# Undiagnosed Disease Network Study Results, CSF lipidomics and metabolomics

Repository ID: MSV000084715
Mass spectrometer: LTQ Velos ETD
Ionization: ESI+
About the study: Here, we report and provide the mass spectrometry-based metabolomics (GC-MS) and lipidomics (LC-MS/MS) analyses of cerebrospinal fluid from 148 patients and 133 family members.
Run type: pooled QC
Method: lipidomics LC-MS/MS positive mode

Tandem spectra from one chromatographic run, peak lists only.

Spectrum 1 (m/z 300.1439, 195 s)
{"mzs": [97.0972,99.1134,102.1367,112.0372,119.9755,143.0106,146.0885,152.9689,167.1614,168.1048,172.2073,175.0767,186.0939,193.0588,213.8636,225.0019,229.0488,240.2590,241.2450,242.0940,250.2017,262.9363,264.0963,265.2202,266.2755,268.1551,282.3324,283.1734],
 "intensities": [4,4,5,3,3,3,10,6,4,9,5,3,4,8,3,6,3,13,35,6,4,3,15,4,6,32,58,100]}

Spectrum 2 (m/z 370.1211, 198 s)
{"mzs": [150.0349,156.0051,156.9585,167.1035,202.1091,294.0464,322.1328,323.0526,338.0582,352.0386],
 "intensities": [2,6,2,2,2,12,100,3,32,3]}

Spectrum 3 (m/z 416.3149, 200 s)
{"mzs": [134.1116,181.0898,202.1484,216.0605,266.2082,267.2204,268.0365,273.1828,285.1086,298.2903,317.1749,318.6976,336.0934,355.3229,356.2411,357.0641,358.0605,371.3007,374.2228,374.9986,381.1338,384.2077,385.1579,388.4567,398.3347,399.2519,401.3519,406.7365],
 "intensities": [7,7,10,17,7,6,10,9,7,7,8,10,7,8,21,32,10,8,12,8,24,20,12,9,86,100,6,6]}

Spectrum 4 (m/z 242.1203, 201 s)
{"mzs": [168.0402,182.0941,186.0258,193.0587,200.1790,224.1420,225.1649],
 "intensities": [18,3,100,16,2,14,8]}

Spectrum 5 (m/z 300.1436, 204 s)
{"mzs": [86.0643,112.0831,114.1310,115.0657,154.1471,168.1595,205.1783,222.1826,237.1989,254.2672,255.1711,257.2845,268.2495,272.1889,282.1526,283.2029],
 "intensities": [100,9,3,5,2,18,4,2,3,3,6,2,6,2,17,26]}

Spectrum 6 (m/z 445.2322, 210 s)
{"mzs": [172.1450,191.0946,253.0815,255.1167,269.0675,271.1952,285.2048,295.1825,303.1941,309.2411,325.0471,326.7615,346.9137,357.2247,369.2072,384.8469,387.1768,399.3392,402.8653,409.3286,413.2004,426.5129,427.2302,428.2084,429.0550,434.0464,437.0026,445.2282],
 "intensities": [6,9,13,6,7,73,6,6,9,8,6,5,12,7,8,16,16,6,6,12,8,10,71,27,100,9,33,32]}

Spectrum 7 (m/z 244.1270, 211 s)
{"mzs": [102.0911,123.1166,170.0544,188.0648,193.1383,244.1283],
 "intensities": [5,2,100,40,2,27]}

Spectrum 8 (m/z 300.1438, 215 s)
{"mzs": [86.0983,122.9946,124.0036,182.2112,194.1377,198.2175,200.1202,212.0855,213.1696,215.2175,226.2887,236.1935,237.0939,240.1251,241.1467,247.2662,253.1316,254.1790,256.1846,257.2858,258.2188,259.0605,263.2815,265.1140,268.1777,283.2569,291.7098,300.1411],
 "intensities": [6,3,2,4,4,2,2,6,6,3,2,2,4,3,8,2,3,4,3,4,14,5,3,2,6,42,5,100]}

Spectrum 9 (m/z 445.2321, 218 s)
{"mzs": [98.9845,123.8811,201.9811,213.2387,229.1368,253.1948,271.2054,273.9441,284.8702,300.1458,364.8415,442.9067],
 "intensities": [7,6,7,7,8,20,100,8,25,10,13,9]}

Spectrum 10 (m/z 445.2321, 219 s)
{"mzs": [121.0257,151.0703,253.2593,255.0207,271.2040,285.1289,295.1993,299.3150,311.2271,325.2829,333.1977,343.2089,346.9791,357.0979,377.8130,383.1415,385.3579,387.1988,399.3728,401.2827,402.9981,404.0830,409.3433,413.3112,427.1994,428.0726,429.0869,436.8429],
 "intensities": [3,4,14,4,100,7,4,4,4,4,4,7,11,5,5,4,9,7,20,11,7,4,4,5,55,18,56,11]}

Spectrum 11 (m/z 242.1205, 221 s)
{"mzs": [139.1534,150.0394,151.0492,155.9825,167.9571,182.1888,184.1656,186.0283,187.0649,197.1360,197.8959,201.0822,210.1744,214.1568,224.1918,225.2649],
 "intensities": [2,2,4,5,27,8,3,100,3,2,3,3,5,3,27,23]}

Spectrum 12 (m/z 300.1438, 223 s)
{"mzs": [106.1225,134.8980,140.1823,146.1103,147.1066,168.1509,168.8468,173.9854,178.0351,183.0785,195.0212,200.0463,215.2085,226.2558,240.2248,241.1620,243.2055,251.9100,255.3203,257.1136,264.2448,265.2466,268.2304,269.2153,281.2090,282.1655,283.1778,286.0529],
 "intensities": [4,6,5,4,9,13,3,3,6,10,3,6,6,4,14,20,8,3,7,9,9,22,13,3,6,59,100,7]}

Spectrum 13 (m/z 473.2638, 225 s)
{"mzs": [177.0527,193.0281,208.1816,225.2167,255.2060,267.2172,283.2119,288.1658,333.2000,353.2306,354.3401,357.2129,371.2361,385.2912,388.1604,399.2868,411.0840,413.7679,415.0566,417.3331,431.8053,438.2509,441.1236,451.2616,454.0764,455.2605,456.2773,464.9499],
 "intensities": [17,13,15,10,16,13,16,14,23,27,10,14,38,14,34,18,12,48,17,19,70,16,31,12,14,100,28,26]}

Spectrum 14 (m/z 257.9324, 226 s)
{"mzs": [98.9440,102.1042,126.9820,135.9901,143.1100,146.0614,147.1023,159.1532,167.1795,168.1193,169.1574,181.0880,183.1210,184.1530,196.2031,198.1584,199.1573,202.1606,215.9960,222.1446,225.0005,226.1241,229.1304,230.2904,239.2532,240.1091,241.0970,242.0140],
 "intensities": [3,3,3,2,5,33,2,2,12,20,5,11,3,2,6,12,8,10,9,6,5,100,7,3,28,35,47,6]}

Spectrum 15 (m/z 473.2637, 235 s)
{"mzs": [205.1114,211.0613,265.8123,283.1850,317.1525,330.1907,349.1665,353.1461,357.1287,365.6783,369.1460,371.1733,375.0956,385.1195,399.1786,412.3425,413.2005,415.2286,417.2137,428.2576,430.9955,431.8198,441.1600,454.9424,456.0975,457.1109,464.7065,473.2574],
 "intensities": [11,13,9,9,11,9,12,17,10,14,13,15,35,13,10,22,43,37,20,12,11,39,9,100,27,11,22,38]}

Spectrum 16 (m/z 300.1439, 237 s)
{"mzs": [90.0940,97.0041,147.1115,149.0898,152.0379,159.8696,168.1475,208.1789,212.0763,224.0845,230.0081,236.1302,237.2411,240.1493,241.0492,244.0846,255.1903,256.1685,258.1118,264.0081,265.1301,266.1580,268.1508,271.1268,271.9099,282.1835,283.1986,284.0664],
 "intensities": [4,5,5,3,5,4,10,5,3,6,5,4,15,11,19,4,5,4,13,19,4,11,16,8,8,100,79,6]}

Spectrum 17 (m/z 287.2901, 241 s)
{"mzs": [104.0609,128.0016,146.9933,159.1859,202.1000,269.2272],
 "intensities": [9,15,100,3,3,2]}

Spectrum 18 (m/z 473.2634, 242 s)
{"mzs": [122.9685,168.8052,246.9367,251.0878,252.1244,254.2290,267.1143,296.2972,301.0949,325.1537,327.3391,329.1779,343.2159,347.1687,371.1185,374.8185,385.4134,396.4377,413.1160,415.1300,417.2097,430.8004,431.7306,435.2761,438.3161,441.2709,454.6976,456.1539],
 "intensities": [14,16,22,27,19,16,26,20,55,52,15,26,25,23,40,20,27,17,100,59,29,18,17,53,19,22,50,32]}

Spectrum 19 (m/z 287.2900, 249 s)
{"mzs": [104.0420,128.0442,147.0235,159.2068,269.1746],
 "intensities": [11,12,100,4,3]}

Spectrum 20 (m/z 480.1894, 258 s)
{"mzs": [179.0466,180.0406,275.0078,313.1198,351.0388,369.1823,407.1016,423.1309,424.1295,463.1641,480.1909],
 "intensities": [21,10,4,3,15,10,100,3,15,52,24]}

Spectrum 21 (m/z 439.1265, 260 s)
{"mzs": [164.8989,194.9650,283.0223,313.0506,382.9791],
 "intensities": [2,48,7,100,31]}

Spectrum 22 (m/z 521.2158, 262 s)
{"mzs": [124.0896,237.2335,260.1400,264.2396,271.2159,349.1362,353.1454,360.2928,361.2635,380.2654,391.7338,401.1794,403.1622,413.9023,422.5093,423.2153,439.3893,451.1204,460.8764,462.2588,463.3168,465.1981,475.8695,477.8738,485.0843,502.4114,503.5285,504.4993],
 "intensities": [7,6,7,15,7,7,6,11,6,7,39,12,7,9,17,37,8,23,22,7,7,15,7,14,7,38,100,21]}

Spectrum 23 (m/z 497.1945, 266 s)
{"mzs": [127.0152,165.0307,179.0466,180.0497,181.0258,182.0291,183.0300,195.0414,196.0447,197.0460,209.0570,245.0927,246.0970,283.1088,284.1123,285.1148,313.1196,314.1228,315.1250,369.1821,370.1850,371.1877,384.0679,385.0713,439.1273,440.1312,441.1325,497.1960],
 "intensities": [11,6,8,4,24,9,6,61,29,21,5,4,3,7,10,6,17,30,23,20,49,54,4,5,14,73,100,92]}

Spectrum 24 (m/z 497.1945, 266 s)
{"mzs": [194.9926,369.1782,370.1510,371.1501,439.1330,440.1216,441.0649],
 "intensities": [3,3,11,6,23,100,71]}

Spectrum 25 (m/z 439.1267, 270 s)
{"mzs": [165.0177,179.0111,194.9514,259.0734,283.0108,313.0441,382.9687],
 "intensities": [3,2,77,3,5,100,36]}

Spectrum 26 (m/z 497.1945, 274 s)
{"mzs": [127.0152,165.0308,179.0464,180.0495,181.0257,182.0290,183.0300,195.0414,196.0447,197.0459,209.0571,210.0606,227.0459,283.1089,284.1122,285.1143,313.1194,314.1228,315.1251,369.1820,370.1852,371.1875,384.0703,385.0694,439.1270,440.1311,441.1327,497.1959],
 "intensities": [8,6,6,3,20,7,5,50,27,20,5,3,3,7,9,5,14,23,22,20,38,56,3,5,11,57,100,86]}

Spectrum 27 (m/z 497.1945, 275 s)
{"mzs": [194.9373,369.1316,370.0989,371.1251,439.1077,440.0706,441.0124],
 "intensities": [3,3,11,7,23,100,82]}

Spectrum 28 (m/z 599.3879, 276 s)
{"mzs": [159.0873,165.9979,184.1021,216.0835,298.1710,302.1614,385.2515,416.2474,459.3133,467.4067,499.2513,500.5933,517.1170,539.0748],
 "intensities": [2,5,59,29,100,15,25,2,5,18,43,2,7,10]}

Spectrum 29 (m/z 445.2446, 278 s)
{"mzs": [104.9596,221.1582,223.2569,271.2905,283.0071,313.9558,333.0561,341.0130,344.7725,346.9318,353.4211,357.2219,360.2362,367.2654,368.1408,375.4113,385.1833,385.8870,387.2516,401.4454,409.3948,411.1826,427.0443,427.8421,429.0611,429.7919,436.7496,445.2488],
 "intensities": [6,10,11,6,7,8,9,14,7,17,5,14,8,11,6,8,37,17,9,21,9,6,27,38,100,7,41,39]}

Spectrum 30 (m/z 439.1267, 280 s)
{"mzs": [164.9499,194.9888,259.0601,283.1695,313.0936,383.0044,421.2762],
 "intensities": [5,100,3,3,35,32,2]}
